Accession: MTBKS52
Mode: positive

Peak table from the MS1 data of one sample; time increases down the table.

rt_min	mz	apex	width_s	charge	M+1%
17.54	513.412	2.0e1	10	-	-
17.54	480.444	1.7e1	7	-	-
17.54	183.203	8.1e0	4	-	-
17.55	522.508	5.0e1	10	-	-
17.55	690.691	4.7e1	5	-	-
17.55	614.553	4.3e1	9	-	-
17.55	563.537	3.7e1	2	-	-
17.55	557.465	3.1e1	6	-	-
17.55	525.517	2.8e1	7	-	-
17.55	556.570	2.8e1	4	-	-
17.55	498.502	2.8e1	6	-	-
17.55	544.486	2.7e1	4	-	-
17.55	517.462	1.6e1	4	-	-
17.56	698.639	3.4e1	8	-	-
17.56	546.504	3.4e1	6	-	-
17.56	597.623	3.2e1	4	-	-
17.56	663.464	3.1e1	3	-	-
17.56	528.413	1.8e1	5	-	-
17.56	567.566	4.3e1	6	-	-
17.56	712.661	3.5e1	8	-	-
17.56	445.319	3.3e1	6	-	-
17.56	533.480	3.1e1	10	-	-
17.56	671.606	3.1e1	10	-	-
17.56	413.280	3.0e1	3	-	-
17.56	763.533	2.7e1	6	-	-
17.56	226.958	2.6e1	7	-	-
17.57	357.268	4.5e1	8	-	-
17.57	100.116	3.0e1	3	-	-
17.57	541.551	2.8e1	8	-	-
17.57	570.584	2.5e1	4	-	-
17.57	124.091	1.5e1	5	-	-
17.58	548.517	4.6e1	7	-	-
17.58	670.624	4.3e1	12	-	-
17.58	643.583	4.1e1	11	-	-
17.58	102.130	4.0e1	11	-	-
17.58	512.522	3.3e1	9	-	-
17.58	569.580	3.1e1	15	-	-
17.58	531.438	3.0e1	5	-	-
17.58	429.321	2.6e1	6	-	-
17.59	602.563	5.1e1	4	-	-
17.59	507.472	2.3e1	7	-	-
17.59	686.450	1.5e1	4	-	-
17.59	789.638	1.0e1	4	-	-
17.60	371.287	2.6e1	5	-	-
17.60	555.455	1.3e1	5	-	-
17.61	145.989	3.8e1	3	-	-
17.61	572.500	3.3e1	3	-	-
17.61	783.186	1.3e1	3	-	-
17.61	667.619	4.1e1	4	-	-
17.61	371.280	2.1e1	7	-	-
17.61	341.270	1.8e1	6	-	-
17.61	327.250	1.6e1	7	-	-
17.62	430.922	3.2e1	10	-	-
17.62	716.700	3.2e1	7	-	-
17.62	521.480	2.6e1	5	-	-
17.62	569.474	2.1e1	6	-	-
17.62	711.658	1.8e1	5	-	-
17.62	410.351	1.6e1	5	-	-
17.62	190.993	1.5e1	3	-	-
17.62	537.909	1.3e1	4	-	-
17.63	615.560	4.7e1	12	-	-
17.63	645.606	4.7e1	15	-	-
17.63	613.548	3.1e1	3	-	-
17.63	532.481	2.6e1	5	-	-
17.63	242.933	2.1e1	4	-	-
17.63	533.360	2.1e1	13	-	-
17.63	681.710	1.6e1	3	-	-
17.63	634.884	1.2e1	4	-	-
17.64	689.655	3.0e1	6	-	-
17.65	710.671	3.6e1	6	-	-
17.65	713.668	1.9e1	5	-	-
17.65	331.214	1.3e1	6	-	-
17.66	705.524	2.8e1	4	-	-
17.66	533.469	2.5e1	5	-	-
17.66	694.494	2.4e1	4	-	-
17.66	525.528	2.4e1	6	-	-
17.67	654.607	4.5e1	5	-	-
17.67	627.577	4.4e1	4	-	-
17.67	546.505	3.8e1	7	-	-
17.67	655.612	3.4e1	7	-	-
17.67	571.491	2.7e1	3	-	-
17.67	729.614	2.0e1	5	-	-
17.67	766.737	1.8e1	5	-	-
17.67	575.400	1.6e1	6	-	-
17.67	575.534	4.6e1	6	-	-
17.67	553.542	4.5e1	9	-	-
17.67	573.513	3.9e1	16	-	-
17.67	751.524	3.5e1	3	-	-
17.67	217.106	2.7e1	9	-	-
17.67	445.320	2.6e1	4	-	-
17.68	548.523	4.4e1	4	-	-
17.68	714.684	4.3e1	5	-	-
17.68	129.991	3.5e1	15	-	-
17.68	507.469	2.4e1	3	-	-
17.68	685.446	2.3e1	6	-	-
17.68	501.405	1.6e1	4	-	-
17.69	677.664	4.6e1	2	-	-
17.69	613.538	3.8e1	5	-	-
17.69	531.461	2.9e1	7	-	-
17.69	758.745	2.3e1	6	-	-
17.69	903.744	2.1e1	8	-	-
17.70	686.644	4.8e1	12	-	-
17.70	265.971	4.6e1	7	-	-
17.70	600.544	4.3e1	11	-	-
17.70	560.513	4.0e1	8	-	-
17.70	691.699	3.6e1	6	-	-
17.70	547.503	3.3e1	12	-	-
17.70	520.487	2.9e1	13	-	-
17.70	518.457	2.1e1	4	-	-
17.70	491.431	1.9e1	7	-	-
17.70	733.574	1.8e1	3	-	-
17.71	702.689	3.9e1	4	-	-
17.72	642.595	5.0e1	10	-	-
17.72	586.533	3.5e1	11	-	-
17.72	663.461	2.8e1	5	-	-
17.72	505.448	2.4e1	7	-	-
17.72	752.512	1.9e1	3	-	-
17.72	197.980	1.5e1	3	-	-
17.72	640.589	4.9e1	5	-	-
17.72	557.485	2.5e1	6	-	-
17.72	273.172	2.5e1	8	-	-
17.72	498.396	1.4e1	7	-	-
17.73	661.649	4.1e1	6	-	-
17.73	730.704	4.1e1	5	-	-
17.73	571.497	3.5e1	3	-	-
17.73	586.523	3.2e1	5	-	-
17.73	413.274	2.6e1	3	-	-
17.73	484.479	1.3e1	5	-	-
17.74	615.565	5.1e1	5	-	-
17.74	672.629	5.0e1	5	-	-
17.74	589.544	4.8e1	17	-	-
17.74	656.599	4.0e1	6	-	-
17.74	627.557	3.8e1	2	-	-
17.74	724.665	3.6e1	4	-	-
17.74	751.536	2.8e1	4	-	-
17.74	507.466	2.5e1	4	-	-
17.75	549.514	4.1e1	3	-	-
17.75	671.620	3.6e1	9	-	-
17.75	406.331	3.1e1	13	-	-
17.75	523.504	2.9e1	5	-	-
17.75	639.550	2.7e1	7	-	-
17.75	640.683	2.5e1	6	-	-
17.75	473.357	2.4e1	4	-	-
17.75	503.423	2.1e1	3	-	-
17.75	261.136	1.6e1	2	-	-
17.75	419.321	1.5e1	5	-	-
17.76	524.519	4.6e1	14	-	-
17.76	522.505	4.5e1	9	-	-
17.76	526.533	4.3e1	9	1	44
17.76	521.479	3.7e1	6	-	-
17.76	430.911	1.5e1	6	-	-
17.76	124.090	1.1e1	4	-	-
17.77	643.584	4.5e1	9	-	-
17.77	673.631	4.3e1	6	-	-
17.77	522.493	3.8e1	4	-	-
17.77	525.519	3.3e1	5	-	-
17.77	686.450	1.6e1	3	-	-
17.78	567.563	4.9e1	8	-	-
17.78	563.529	4.8e1	3	-	-
17.78	548.516	4.8e1	4	-	-
17.78	534.498	4.4e1	6	-	-
17.78	559.496	3.6e1	9	-	-
17.78	640.576	3.5e1	4	-	-
17.78	511.502	2.2e1	2	-	-
17.78	149.934	1.5e1	4	-	-
17.78	927.249	1.2e1	4	-	-
17.78	670.616	4.5e1	5	-	-
17.78	669.607	4.0e1	4	-	-
17.78	533.481	3.6e1	6	-	-
17.79	561.505	4.6e1	3	-	-
17.79	371.277	2.3e1	3	-	-
17.79	136.025	1.0e1	6	-	-
17.80	652.663	5.2e1	7	-	-
17.82	109.966	3.7e1	3	-	-
17.83	201.985	4.1e1	3	-	-
17.83	285.904	3.3e1	3	-	-
17.83	251.881	2.9e1	3	-	-
17.83	520.722	2.8e1	4	-	-
17.83	158.007	4.7e1	5	-	-
17.83	143.924	2.6e1	2	-	-
17.83	608.648	1.6e1	3	-	-
17.84	187.963	3.6e1	2	-	-
17.85	163.995	2.4e1	7	-	-
17.85	139.471	2.1e1	3	-	-
17.85	325.824	2.1e1	4	-	-
17.86	153.989	3.1e1	4	-	-
17.86	110.521	2.6e1	5	-	-
17.86	148.475	9.1e0	4	-	-
17.87	126.966	3.5e1	4	-	-
17.87	446.725	2.7e1	4	-	-
17.89	256.908	4.4e1	2	-	-
17.89	354.839	3.4e1	5	-	-
17.89	217.864	2.3e1	4	-	-
17.89	212.886	1.8e1	4	-	-
17.89	264.836	1.7e1	2	-	-
17.89	139.931	1.5e1	2	-	-
17.90	214.901	1.6e1	3	-	-
17.90	112.516	1.5e1	6	-	-
17.91	275.890	4.9e1	2	-	-
17.91	320.879	2.4e1	3	-	-
17.92	153.984	4.0e1	6	-	-
17.92	184.985	3.6e1	9	-	-
17.93	117.941	3.7e1	5	-	-
17.93	271.890	2.6e1	5	-	-
17.93	176.974	1.9e1	8	-	-
17.93	273.890	1.5e1	5	-	-
17.93	268.897	1.4e1	4	-	-
17.93	122.968	9.1e0	2	-	-
17.93	362.797	8.1e0	3	-	-
17.94	201.006	2.1e1	4	-	-
17.94	223.990	3.0e1	5	-	-
17.94	305.904	1.2e1	3	-	-
17.94	105.961	1.1e1	5	-	-
17.94	125.474	8.1e0	5	-	-
17.95	156.969	4.7e1	4	-	-
17.95	145.934	4.6e1	23	-	-
17.95	260.881	4.0e1	5	-	-
17.95	299.909	3.9e1	5	-	-
17.95	140.963	3.4e1	5	-	-
17.95	420.786	2.6e1	5	-	-
17.95	133.935	1.6e1	2	-	-
17.96	494.811	3.8e1	9	-	-
17.96	131.972	2.6e1	11	-	-
17.96	148.471	1.4e1	7	-	-
17.96	206.436	1.1e1	7	-	-
17.96	208.949	1.0e1	6	-	-
17.97	117.938	3.4e1	15	-	-
17.97	375.798	1.3e1	6	-	-
17.98	304.893	4.2e1	5	-	-
17.98	146.979	2.6e1	11	-	-
17.98	138.998	2.3e1	6	-	-
17.99	262.864	3.3e1	8	-	-
17.99	130.013	2.1e1	3	-	-
17.99	294.868	2.0e1	7	-	-
17.99	127.457	1.9e1	8	-	-
17.99	109.024	1.7e1	11	-	-
17.99	376.825	1.0e1	6	-	-
17.99	510.829	9.1e0	6	-	-
17.99	112.520	8.1e0	5	-	-
17.99	687.579	8.1e0	5	-	-
18.00	110.522	3.5e1	7	-	-
18.00	512.826	3.1e1	8	-	-
18.00	525.722	2.1e1	4	-	-
18.00	243.889	1.0e1	5	-	-
18.00	156.974	4.3e1	10	-	-
18.00	256.897	3.4e1	4	-	-
18.00	100.510	1.9e1	24	-	-
18.00	185.922	1.7e1	8	-	-
18.00	127.971	1.6e1	3	-	-
18.00	364.795	1.3e1	6	-	-
18.01	451.788	1.9e1	5	-	-
18.01	454.776	1.5e1	5	-	-
18.01	208.424	1.3e1	4	-	-
18.02	404.804	1.8e1	5	-	-
18.02	180.993	1.5e1	6	-	-
18.03	301.893	1.6e1	4	-	-
18.03	102.013	1.5e1	9	-	-
18.03	140.998	1.3e1	6	-	-
18.03	334.789	1.2e1	5	-	-
18.03	143.048	1.0e1	7	-	-
18.04	299.912	2.4e1	8	-	-
18.05	276.903	3.2e1	6	-	-
18.05	597.660	1.6e1	6	-	-
18.05	127.967	1.5e1	6	-	-
18.05	288.896	1.3e1	2	-	-
18.05	671.641	9.1e0	4	-	-
18.05	140.963	3.3e1	6	-	-
18.06	110.520	2.4e1	5	-	-
18.06	183.989	2.0e1	4	-	-
18.06	176.979	1.4e1	3	-	-
18.06	153.961	1.0e1	5	-	-
18.06	172.968	9.9e0	3	-	-
18.06	105.961	9.1e0	7	-	-
18.06	714.599	8.1e0	5	-	-
18.07	509.729	2.5e1	8	-	-
18.07	238.373	1.4e1	3	-	-
18.08	158.011	1.2e1	5	-	-
18.09	480.724	2.9e1	8	-	-
18.10	316.806	1.1e1	4	-	-
18.10	126.963	1.8e1	4	-	-
18.10	130.012	1.0e1	6	-	-
18.11	285.903	2.0e1	4	-	-
18.11	140.958	1.4e1	5	-	-
18.11	155.997	1.3e1	7	-	-
18.11	148.473	8.1e0	3	-	-
18.12	304.890	2.9e1	8	-	-
18.12	512.828	2.3e1	3	-	-
18.12	144.990	1.1e1	4	-	-
18.14	218.874	1.8e1	7	-	-
18.14	131.975	1.7e1	6	-	-
18.14	217.865	1.4e1	4	-	-
18.15	276.904	2.6e1	5	-	-
18.15	256.894	2.3e1	5	-	-
18.15	149.956	2.1e1	4	-	-
18.15	176.981	9.2e0	9	-	-
18.16	305.897	1.9e1	4	-	-
18.17	261.871	1.9e1	3	-	-
18.18	509.723	2.3e1	3	-	-
18.18	285.896	1.7e1	3	-	-
18.19	259.896	4.4e1	5	-	-
18.19	183.999	1.1e1	4	-	-
18.19	100.938	1.1e1	5	-	-
18.20	263.873	4.2e1	7	-	-
18.20	244.871	2.1e1	6	-	-
18.20	581.645	9.1e0	5	-	-
18.21	156.973	2.1e1	5	-	-
18.21	140.958	1.8e1	6	-	-
18.21	481.732	1.3e1	6	-	-
18.21	409.788	8.1e0	6	-	-
18.21	361.799	1.5e1	6	-	-
18.21	158.005	1.5e1	5	-	-
18.21	365.806	9.1e0	6	-	-
18.22	125.967	8.1e0	4	-	-
18.23	143.965	4.4e1	28	-	-
18.23	169.985	1.5e1	5	-	-
18.24	115.969	4.0e1	4	-	-
18.25	124.960	9.1e0	8	-	-
18.26	117.939	2.9e1	15	-	-
18.27	111.976	4.9e1	6	-	-
18.27	137.970	1.7e1	4	-	-
18.27	193.933	1.8e1	6	-	-
18.27	141.000	1.6e1	5	-	-
18.27	131.978	1.5e1	3	-	-
18.28	263.870	3.5e1	6	-	-
18.28	291.872	1.5e1	3	-	-
18.28	126.966	1.5e1	7	-	-
18.28	105.963	8.1e0	7	-	-
18.30	156.971	2.0e1	7	-	-
18.30	135.952	1.0e1	5	-	-
18.30	187.966	9.1e0	3	-	-
18.31	158.006	1.1e1	4	-	-
18.31	163.945	9.1e0	5	-	-
18.32	260.882	1.5e1	5	-	-
18.32	111.972	4.0e1	8	-	-
18.32	303.890	1.8e1	4	-	-
18.33	112.962	2.3e1	3	-	-
18.34	115.970	2.9e1	9	-	-
18.34	275.891	1.2e1	5	-	-
18.34	103.959	9.1e0	2	-	-
18.36	263.867	2.8e1	3	-	-
18.36	236.941	1.2e1	10	-	-
18.36	108.965	8.1e0	10	-	-
18.37	259.897	1.6e1	4	-	-
18.37	276.897	1.4e1	4	-	-
18.38	159.971	3.6e1	14	-	-
18.38	261.876	1.0e1	8	-	-
18.39	112.958	2.0e1	7	-	-
18.39	158.010	1.4e1	4	-	-
18.39	131.932	1.0e1	8	-	-
18.40	154.990	2.2e1	5	-	-
18.40	217.864	9.1e0	4	-	-
18.42	145.934	4.1e1	14	-	-
18.42	241.887	2.0e1	12	-	-
18.43	186.962	4.8e1	15	-	-
18.43	263.873	2.5e1	6	-	-
18.43	304.893	1.3e1	7	-	-
18.43	139.028	8.2e0	6	-	-
18.43	131.972	8.1e0	3	-	-
18.45	140.959	1.4e1	5	-	-
18.49	107.951	1.8e1	5	-	-
18.49	262.873	9.5e0	6	-	-
18.50	338.843	9.1e0	6	-	-
18.51	258.893	4.8e1	8	-	-
18.53	142.966	4.5e1	9	-	-
18.54	246.868	4.3e1	14	-	-
18.54	453.777	1.1e1	7	-	-
18.54	235.876	1.4e1	5	-	-
18.56	241.885	1.6e1	5	-	-
18.58	453.788	1.3e1	5	-	-
18.58	338.849	9.1e0	4	-	-
18.60	156.972	1.4e1	6	-	-
18.60	303.885	1.0e1	4	-	-
18.61	408.786	1.8e1	3	-	-
18.61	158.003	1.2e1	5	-	-
18.61	140.998	8.4e0	3	-	-
18.62	115.974	1.3e1	5	-	-
18.62	262.861	1.2e1	3	-	-
18.63	114.971	2.2e1	5	-	-
18.63	140.963	1.4e1	9	-	-
18.64	100.935	2.8e1	17	-	-
18.65	159.970	3.2e1	4	-	-
18.65	258.883	3.5e1	4	-	-
18.68	304.898	1.0e1	6	-	-
18.70	159.973	2.1e1	5	-	-
18.72	235.879	1.1e1	4	-	-
18.73	117.938	3.9e1	14	-	-
18.73	145.934	3.8e1	15	-	-
18.73	363.793	9.1e0	4	-	-
18.75	241.892	1.6e1	3	-	-
18.77	107.954	2.6e1	24	-	-
18.77	116.949	9.0e0	4	-	-
18.79	114.970	1.5e1	3	-	-
18.80	143.963	4.1e1	29	-	-
18.80	186.959	2.9e1	4	-	-
18.82	159.975	2.0e1	8	-	-
18.84	281.059	9.1e0	4	-	-
18.84	137.971	8.1e0	5	-	-
18.85	135.951	3.4e1	6	-	-
18.87	186.961	3.6e1	5	-	-
18.87	146.941	2.7e1	11	-	-
